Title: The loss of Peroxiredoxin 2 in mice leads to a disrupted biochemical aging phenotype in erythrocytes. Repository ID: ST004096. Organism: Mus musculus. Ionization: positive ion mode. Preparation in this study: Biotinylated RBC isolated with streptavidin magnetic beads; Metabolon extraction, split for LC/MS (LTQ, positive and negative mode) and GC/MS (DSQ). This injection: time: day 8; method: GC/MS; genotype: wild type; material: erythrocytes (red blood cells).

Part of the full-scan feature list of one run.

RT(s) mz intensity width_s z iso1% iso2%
969 249.2 1.3e5 1 - - -
969 117.1 1.0e5 3 - - -
969 431.1 8.5e4 10 - - -
969 277.2 7.2e4 2 - - -
969 416.9 6.6e4 1 - - -
969 81.1 6.2e4 1 - - -
970 269.2 9.3e4 2 - - -
970 218.6 7.2e4 2 - - -
970 58.3 6.0e4 2 - - -
970 278.1 8.7e4 1 - - -
970 400.7 6.1e4 1 - - -
970 310.9 6.0e4 1 - - -
970 190.7 2.1e5 1 - - -
970 340.0 9.9e4 5 - - -
970 413.3 6.0e4 1 - - -
970 145.0 6.0e4 4 - - -
970 72.4 2.4e5 2 - - -
970 222.2 7.6e4 7 - - -
970 189.0 6.8e4 2 - - -
971 324.5 7.9e4 2 - - -
971 165.1 6.8e4 1 - - -
971 211.0 6.0e4 1 - - -
971 284.1 1.1e5 1 - - -
971 356.1 1.4e5 3 - - -
971 132.1 6.6e4 3 - - -
971 98.1 6.4e4 2 - - -
971 204.0 7.1e4 3 - - -
971 89.1 6.5e4 2 - - -
972 338.5 6.3e4 3 - - -
972 489.1 6.1e4 2 - - -
972 162.7 7.4e4 2 - - -
972 313.2 6.6e4 2 - - -
972 323.1 7.7e4 1 - - -
973 239.1 1.0e5 3 - - -
973 131.2 9.6e4 3 - - -
973 145.4 7.5e4 2 - - -
973 416.1 6.7e4 3 - - -
973 430.2 1.3e5 4 - - -
973 96.9 9.6e4 2 - - -
973 197.2 1.5e5 3 - - -
973 103.1 8.5e4 4 - - -
973 146.1 7.9e4 3 - - -
973 315.0 7.9e4 1 - - -
973 222.6 7.6e4 1 - - -
973 118.2 7.1e4 4 - - -
973 176.2 6.8e4 6 - - -
973 190.3 7.2e4 2 - - -
973 254.0 6.8e4 1 - - -
974 116.7 8.3e4 2 - - -
974 357.1 6.8e4 5 - - -
974 279.7 1.2e5 5 - - -
974 250.0 8.5e4 4 - - -
974 265.9 7.1e4 4 - - -
974 399.1 7.0e4 2 - - -
974 177.9 6.1e4 1 - - -
974 132.4 1.3e5 2 - - -
974 89.0 6.4e4 3 - - -
975 131.1 9.9e4 1 - - -
975 403.2 6.1e4 1 - - -
975 95.6 1.2e5 1 - - -
975 189.8 7.7e4 2 - - -
975 145.9 7.1e4 4 - - -
975 204.4 9.4e4 1 - - -
975 117.0 8.4e4 1 - - -
975 132.2 6.2e4 1 - - -
976 205.2 1.9e5 6 - - -
976 279.2 8.5e4 2 - - -
976 91.1 6.9e4 4 - - -
976 181.2 6.8e4 1 - - -
976 178.0 6.0e4 1 - - -
976 223.0 9.5e4 3 - - -
976 95.1 8.4e4 2 - - -
976 195.2 7.7e4 3 - - -
976 344.0 7.1e4 2 1 33 -
976 220.8 1.5e5 2 - - -
976 219.2 8.1e4 3 - - -
976 339.1 8.1e4 7 - - -
976 121.1 6.2e4 1 - - -
976 299.1 6.0e4 3 - - -
976 203.9 6.9e4 1 - - -
977 340.3 1.6e5 5 - - -
977 161.0 6.0e4 3 - - -
977 344.0 6.9e4 1 - - -
977 203.1 9.1e4 6 - - -
978 329.0 7.2e4 2 - - -
978 205.3 2.1e5 3 - - -
978 132.3 1.2e5 1 - - -
978 189.4 6.5e4 2 - - -
978 293.3 6.1e4 2 - - -
978 279.5 7.6e4 2 - - -
978 145.1 7.2e4 5 - - -
978 118.6 6.5e4 4 - - -
978 78.1 6.1e4 1 - - -
978 354.0 6.0e4 2 - - -
979 134.1 8.2e4 3 - - -
979 136.3 7.5e4 2 - - -
979 278.3 7.4e4 1 - - -
979 504.2 6.9e4 2 - - -
979 87.1 6.6e4 3 - - -
979 237.1 6.0e4 1 - - -
979 268.1 9.7e4 2 - - -
979 248.6 9.1e4 2 - - -
979 196.8 8.0e4 2 - - -
979 250.1 6.1e4 2 - - -
979 71.2 8.7e4 4 - - -
979 280.5 2.3e5 2 - - -
979 415.1 1.8e5 2 - - -
979 278.8 7.2e4 2 - - -
979 417.0 6.4e4 2 - - -
980 357.1 7.7e4 3 - - -
980 205.7 2.3e5 2 - - -
980 204.8 2.1e5 2 - - -
980 222.2 9.8e4 2 - - -
980 71.7 9.2e4 3 - - -
980 220.0 6.2e4 1 - - -
980 311.1 6.0e4 1 - - -
981 132.8 2.4e5 1 - - -
981 117.0 1.2e5 2 - - -
981 279.2 9.8e4 3 - - -
981 284.1 6.8e4 2 - - -
981 340.4 1.5e5 1 - - -
981 195.2 9.3e4 6 - - -
981 165.1 7.3e4 1 - - -
981 268.9 7.0e4 2 - - -
981 254.0 8.0e4 2 - - -
981 253.0 1.3e5 2 - - -
982 194.2 1.2e5 5 - - -
982 119.9 8.6e4 2 - - -
982 297.2 6.3e4 1 - - -
982 326.2 1.5e5 5 - - -
982 80.8 6.3e4 1 - - -
982 96.9 7.9e4 2 - - -
982 146.3 1.5e5 4 - - -
982 401.3 8.3e4 3 - - -
982 222.2 6.6e4 1 - - -
982 293.1 6.4e4 2 - - -
982 400.2 6.1e4 3 - - -
983 324.8 2.4e5 1 - - -
983 278.4 7.8e4 2 - - -
983 354.3 9.3e4 1 - - -
983 399.1 8.2e4 3 - - -
983 416.0 6.4e4 2 - - -
983 204.0 1.0e5 4 - - -
983 162.7 7.6e4 3 - - -
983 76.8 7.5e4 2 - - -
983 189.0 6.9e4 4 - - -
984 223.3 6.5e4 3 - - -
984 135.4 6.4e4 1 - - -
984 55.2 8.1e4 2 - - -
984 248.8 7.6e4 3 - - -
984 310.4 1.4e5 1 - - -
984 97.0 1.1e5 4 - - -
984 312.8 9.5e4 2 - - -
984 357.0 7.0e4 2 - - -
984 81.2 6.4e4 2 - - -
984 129.1 1.3e5 2 1 15 -
984 71.3 8.7e4 3 - - -
984 69.2 7.8e4 1 - - -
984 132.3 7.8e4 2 - - -
984 67.1 7.6e4 1 - - -
984 121.1 7.3e4 4 - - -
984 83.2 6.0e4 2 - - -
985 295.0 9.4e4 3 - - -
985 103.0 8.1e4 2 - - -
985 280.0 1.4e5 2 - - -
985 176.2 6.8e4 2 - - -
985 223.1 8.3e4 3 - - -
985 57.2 6.8e4 6 - - -
986 95.3 9.5e4 1 - - -
986 323.1 9.1e4 2 - - -
986 77.0 6.4e4 3 - - -
986 131.1 8.6e4 2 - - -
986 401.0 9.6e4 5 - - -
986 105.0 6.9e4 2 - - -
986 279.4 9.4e4 3 - - -
986 179.0 7.9e4 1 - - -
987 149.1 1.0e5 9 - - -
987 118.4 6.7e4 1 - - -
987 78.1 6.5e4 3 - - -
987 344.1 6.1e4 4 - - -
987 252.6 6.0e4 2 - - -
987 489.3 6.8e4 2 - - -
987 61.0 6.3e4 1 - - -
987 177.6 6.1e4 2 - - -
987 81.1 8.1e4 2 - - -
987 87.1 7.9e4 2 - - -
987 354.6 6.8e4 2 - - -
988 146.6 2.1e5 2 - - -
988 475.0 6.4e4 4 - - -
988 175.2 6.0e4 2 - - -
988 210.1 1.1e5 2 - - -
988 328.1 1.0e5 4 - - -
988 266.1 8.6e4 7 - - -
988 339.7 9.1e4 3 - - -
989 204.7 1.4e5 3 - - -
989 324.5 9.1e4 8 - - -
989 294.6 7.1e4 1 - - -
989 490.1 6.8e4 2 - - -
989 204.1 1.1e5 2 - - -
989 189.0 9.4e4 2 - - -
